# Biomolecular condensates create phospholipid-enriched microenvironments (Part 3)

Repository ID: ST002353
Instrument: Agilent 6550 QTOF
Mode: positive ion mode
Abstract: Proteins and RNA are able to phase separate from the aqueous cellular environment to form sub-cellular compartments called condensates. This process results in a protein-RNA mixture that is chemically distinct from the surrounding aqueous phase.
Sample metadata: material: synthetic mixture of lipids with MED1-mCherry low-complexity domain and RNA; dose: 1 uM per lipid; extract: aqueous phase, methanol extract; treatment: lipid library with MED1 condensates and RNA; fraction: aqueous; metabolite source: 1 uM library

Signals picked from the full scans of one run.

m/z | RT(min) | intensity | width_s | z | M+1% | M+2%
937.207 | 10.63 | 3.8e4 | 6 | - | - | -
310.260 | 11.06 | 2.8e4 | 10 | - | - | -
182.154 | 11.06 | 2.1e4 | 7 | - | - | -
211.180 | 11.07 | 1.3e4 | 4 | - | - | -
279.206 | 11.12 | 1.8e4 | 12 | - | - | -
570.360 | 11.16 | 3.7e4 | 15 | 2 | 53 | -
201.087 | 11.17 | 1.4e4 | 134 | - | - | -
384.773 | 11.19 | 2.4e4 | 8 | 2 | 57 | -
176.139 | 11.19 | 2.1e4 | 37 | - | - | -
119.089 | 11.22 | 1.7e4 | 29 | - | - | -
178.106 | 11.24 | 2.7e4 | 10 | - | - | -
243.184 | 11.29 | 3.2e4 | 11 | - | - | -
485.360 | 11.29 | 1.9e4 | 8 | - | - | -
158.154 | 11.31 | 1.4e4 | 15 | - | - | -
384.216 | 11.31 | 1.4e4 | 5 | - | - | -
191.103 | 11.36 | 3.8e4 | 11 | - | - | -
592.373 | 11.37 | 4.3e4 | 16 | 2 | 63 | -
353.156 | 11.37 | 1.1e4 | 24 | - | - | -
384.773 | 11.39 | 1.3e4 | 7 | - | - | -
379.183 | 11.49 | 1.1e4 | 22 | - | - | -
261.109 | 11.51 | 1.1e4 | 6 | - | - | -
179.020 | 11.55 | 1.0e4 | 5 | - | - | -
353.235 | 11.57 | 1.1e4 | 21 | - | - | -
310.122 | 11.57 | 1.0e4 | 6 | - | - | -
208.046 | 11.59 | 1.6e4 | 10 | - | - | -
614.386 | 11.62 | 4.3e4 | 17 | 2 | 68 | -
243.184 | 11.64 | 2.6e4 | 13 | - | - | -
60.044 | 11.65 | 1.6e4 | 158 | - | - | -
143.081 | 11.69 | 1.8e4 | 209 | - | - | -
233.114 | 11.69 | 1.1e4 | 41 | - | - | -
215.150 | 11.74 | 2.6e4 | 14 | - | - | -
448.140 | 11.77 | 1.6e4 | 8 | - | - | -
636.399 | 11.80 | 4.2e4 | 17 | 2 | 67 | -
173.092 | 11.82 | 3.7e4 | 131 | - | - | -
637.403 | 11.84 | 1.1e4 | 7 | - | - | -
278.194 | 11.85 | 2.2e4 | 63 | - | - | -
236.152 | 11.90 | 1.2e4 | 5 | - | - | -
336.236 | 11.90 | 1.1e4 | 64 | - | - | -
473.265 | 11.98 | 1.8e4 | 143 | - | - | -
658.413 | 12.02 | 3.6e4 | 18 | 2 | 63 | -
400.073 | 12.02 | 9.1e3 | 12 | - | - | -
102.055 | 12.04 | 2.7e4 | 11 | - | - | -
247.167 | 12.04 | 2.1e4 | 38 | - | - | -
412.281 | 12.05 | 2.2e4 | 151 | - | - | -
159.077 | 12.05 | 1.9e4 | 20 | - | - | -
391.084 | 12.05 | 9.0e3 | 6 | - | - | -
247.140 | 12.05 | 8.7e3 | 6 | - | - | -
131.081 | 12.07 | 2.1e4 | 133 | - | - | -
343.111 | 12.07 | 1.7e4 | 131 | - | - | -
235.138 | 12.07 | 8.8e3 | 4 | - | - | -
379.183 | 12.08 | 1.5e4 | 38 | - | - | -
398.074 | 12.10 | 1.2e4 | 17 | - | - | -
353.157 | 12.10 | 9.2e3 | 9 | - | - | -
366.170 | 12.12 | 4.4e4 | 140 | - | - | -
367.094 | 12.17 | 3.8e4 | 136 | - | - | -
186.088 | 12.17 | 1.9e4 | 16 | - | - | -
201.135 | 12.18 | 1.9e4 | 9 | - | - | -
680.426 | 12.23 | 3.2e4 | 15 | 2 | 60 | -
183.149 | 12.25 | 2.3e4 | 13 | - | - | -
370.243 | 12.27 | 4.0e4 | 165 | - | - | -
282.229 | 12.27 | 2.5e4 | 13 | - | - | -
461.359 | 12.32 | 1.6e4 | 143 | - | - | -
161.096 | 12.32 | 1.1e4 | 15 | - | - | -
353.235 | 12.35 | 1.3e4 | 99 | - | - | -
241.216 | 12.38 | 9.5e3 | 17 | - | - | -
702.439 | 12.40 | 2.1e4 | 18 | - | - | -
213.159 | 12.41 | 1.3e4 | 8 | - | - | -
702.940 | 12.45 | 1.6e4 | 14 | - | - | -
185.140 | 12.48 | 1.0e4 | 7 | - | - | -
279.206 | 12.50 | 1.6e4 | 132 | - | - | -
236.096 | 12.55 | 1.1e4 | 40 | - | - | -
235.170 | 12.56 | 1.6e4 | 205 | - | - | -
278.192 | 12.63 | 1.7e4 | 141 | - | - | -
724.452 | 12.63 | 1.6e4 | 16 | 2 | 84 | -
263.236 | 12.65 | 1.4e4 | 104 | - | - | -
283.202 | 12.71 | 3.6e4 | 91 | - | - | -
279.160 | 12.71 | 1.6e4 | 183 | - | - | -
138.091 | 12.71 | 1.4e4 | 91 | - | - | -
420.332 | 12.75 | 1.1e4 | 60 | - | - | -
209.153 | 12.76 | 1.0e4 | 29 | - | - | -
371.253 | 12.80 | 1.7e4 | 152 | - | - | -
171.125 | 12.85 | 2.6e4 | 13 | - | - | -
746.465 | 12.85 | 1.1e4 | 9 | - | - | -
269.139 | 12.89 | 9.8e3 | 16 | - | - | -
203.105 | 12.93 | 2.3e4 | 339 | - | - | -
161.096 | 13.01 | 1.2e4 | 61 | - | - | -
336.236 | 13.01 | 1.0e4 | 9 | - | - | -
922.010 | 13.04 | 1.1e4 | 75 | - | - | -
209.153 | 13.14 | 1.2e4 | 16 | - | - | -
236.096 | 13.29 | 1.3e4 | 24 | - | - | -
291.266 | 13.36 | 1.1e4 | 94 | - | - | -
309.206 | 13.38 | 1.2e4 | 7 | - | - | -
138.091 | 13.71 | 1.3e4 | 5 | - | - | -
106.086 | 13.72 | 3.6e4 | 13 | - | - | -
369.047 | 13.94 | 2.5e4 | 19 | - | - | -
403.065 | 13.99 | 2.3e4 | 21 | - | - | -
252.241 | 14.13 | 1.1e4 | 14 | - | - | -
209.190 | 14.15 | 1.2e4 | 11 | - | - | -
418.289 | 14.17 | 1.9e4 | 19 | - | - | -
450.307 | 14.19 | 3.1e4 | 18 | - | - | -
